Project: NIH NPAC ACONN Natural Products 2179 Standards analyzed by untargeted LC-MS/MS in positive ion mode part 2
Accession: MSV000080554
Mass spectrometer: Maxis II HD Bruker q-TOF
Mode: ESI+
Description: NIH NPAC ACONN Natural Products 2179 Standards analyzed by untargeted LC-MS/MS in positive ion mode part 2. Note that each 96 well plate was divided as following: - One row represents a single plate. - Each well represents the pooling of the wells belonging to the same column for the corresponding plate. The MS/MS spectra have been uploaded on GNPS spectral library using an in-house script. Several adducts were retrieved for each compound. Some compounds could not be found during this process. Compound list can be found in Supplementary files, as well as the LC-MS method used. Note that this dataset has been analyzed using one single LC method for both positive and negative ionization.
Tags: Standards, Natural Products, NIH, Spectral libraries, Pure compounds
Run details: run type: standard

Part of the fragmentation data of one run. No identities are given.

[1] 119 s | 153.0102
78.997 275
90.977 162
97.006 999
101.013 352
104.993 251
109.011 208
123.008 234
132.015 147
140.979 659
141.017 298

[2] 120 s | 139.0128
78.995 458
97.008 999
104.959 257
111.990 70
115.016 74
118.017 183
120.993 90
122.947 71
122.972 188
123.978 70

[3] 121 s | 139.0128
78.997 187
79.021 296
79.981 91
86.995 128
88.992 124
90.979 95
97.007 999
104.960 97
117.005 88
122.970 241

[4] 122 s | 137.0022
77.988 90
85.869 61
86.002 87
86.992 708
95.010 999
95.998 720
102.953 74
104.014 437
116.006 102
125.011 162

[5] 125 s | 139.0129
78.997 144
79.022 127
80.989 73
87.996 41
95.999 78
97.007 999
101.994 64
104.957 50
108.991 52
122.973 99

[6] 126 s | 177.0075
86.003 273
86.998 146
87.997 101
95.009 999
96.007 254
97.003 211
104.014 557
105.011 90
116.006 201
117.004 162

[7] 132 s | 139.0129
76.999 51
77.995 48
78.996 290
79.019 197
86.991 60
88.989 205
97.007 999
98.000 50
109.011 260
122.969 55

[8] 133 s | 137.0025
76.997 125
77.987 181
86.004 415
86.993 784
95.008 999
95.998 846
96.996 103
99.004 65
104.014 329
116.008 67

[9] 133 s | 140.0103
78.999 350
88.991 273
97.006 999
99.002 255
110.010 315
110.995 245
118.995 224
119.015 439
120.953 118
131.995 135

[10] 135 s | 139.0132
78.998 190
79.019 235
79.986 68
88.991 197
97.008 999
98.002 115
119.003 48
119.925 56
120.991 50
122.962 54

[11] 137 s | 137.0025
77.987 230
86.004 238
86.993 761
87.994 66
95.009 999
95.997 424
97.004 131
104.013 321
116.001 146
118.948 51

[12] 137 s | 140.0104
78.952 173
78.994 617
79.019 482
80.995 495
97.007 999
99.003 656
110.006 234
117.013 355
121.997 237
124.965 586

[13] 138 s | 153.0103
78.996 207
79.020 133
97.008 999
101.014 120
104.994 119
118.017 153
123.007 213
139.001 193
140.979 291
141.016 392

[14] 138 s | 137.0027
76.998 71
77.987 128
86.004 261
86.992 782
87.996 93
95.009 999
95.999 698
104.014 462
116.006 311
125.013 103

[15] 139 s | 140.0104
78.996 627
80.990 283
88.994 87
97.006 999
99.004 706
106.969 144
110.004 105
119.015 116
123.974 113
124.969 225

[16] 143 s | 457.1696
75.044 137
79.021 77
109.027 52
145.100 56
153.064 67
225.075 332
226.082 56
295.117 150
397.240 159
457.169 999

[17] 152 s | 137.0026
77.988 107
86.004 280
86.992 597
95.009 999
95.998 848
98.991 56
104.015 477
108.013 53
116.006 159
125.012 49

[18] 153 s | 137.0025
77.988 167
78.990 42
86.004 121
86.993 782
95.009 999
95.998 480
104.013 284
106.999 39
116.006 102
125.010 58

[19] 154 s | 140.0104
78.996 487
80.992 671
93.987 202
97.007 999
97.998 330
99.002 707
110.003 212
119.013 216
124.964 777
125.978 243

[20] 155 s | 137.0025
76.995 66
77.987 222
86.002 228
86.993 845
87.986 46
95.009 999
95.999 912
104.014 367
116.004 137
125.008 52

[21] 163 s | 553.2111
79.020 246
157.100 150
171.117 212
199.113 422
203.107 145
217.123 208
227.107 174
245.118 999
246.121 158
359.150 310

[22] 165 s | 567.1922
79.020 589
131.048 240
153.019 209
171.118 164
199.113 455
209.154 133
227.105 186
245.117 999
246.121 186
373.128 163

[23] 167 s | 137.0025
77.986 231
86.004 339
86.992 779
95.009 999
95.999 625
103.970 64
104.013 458
105.016 73
116.004 95
125.011 144

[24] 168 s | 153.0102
74.931 194
78.996 410
79.020 194
97.007 999
101.014 287
104.994 161
140.980 233
141.014 209
141.988 155
142.993 175

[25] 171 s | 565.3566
79.021 999
109.102 167
121.102 144
131.086 168
145.100 164
147.117 119
159.118 217
343.228 106
451.322 321
469.333 187

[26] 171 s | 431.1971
98.976 344
105.070 343
116.988 533
121.103 328
134.979 484
152.989 314
195.002 413
219.022 391
237.028 999
427.140 266

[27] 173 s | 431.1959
98.977 727
121.104 789
134.979 773
134.996 476
145.103 558
152.990 781
159.117 493
195.003 999
201.006 440
237.031 562

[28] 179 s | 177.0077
86.004 162
86.995 142
95.009 999
96.004 369
104.014 489
116.006 317
117.003 135
125.011 120
126.008 121
147.005 91

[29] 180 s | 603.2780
219.020 149
237.030 174
255.065 335
328.094 343
337.096 231
365.075 109
564.271 999
564.771 537
565.271 185
573.276 147

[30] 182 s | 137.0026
77.987 186
79.018 59
85.989 61
86.003 225
86.992 621
87.996 72
95.009 999
95.999 702
104.014 709
116.006 159
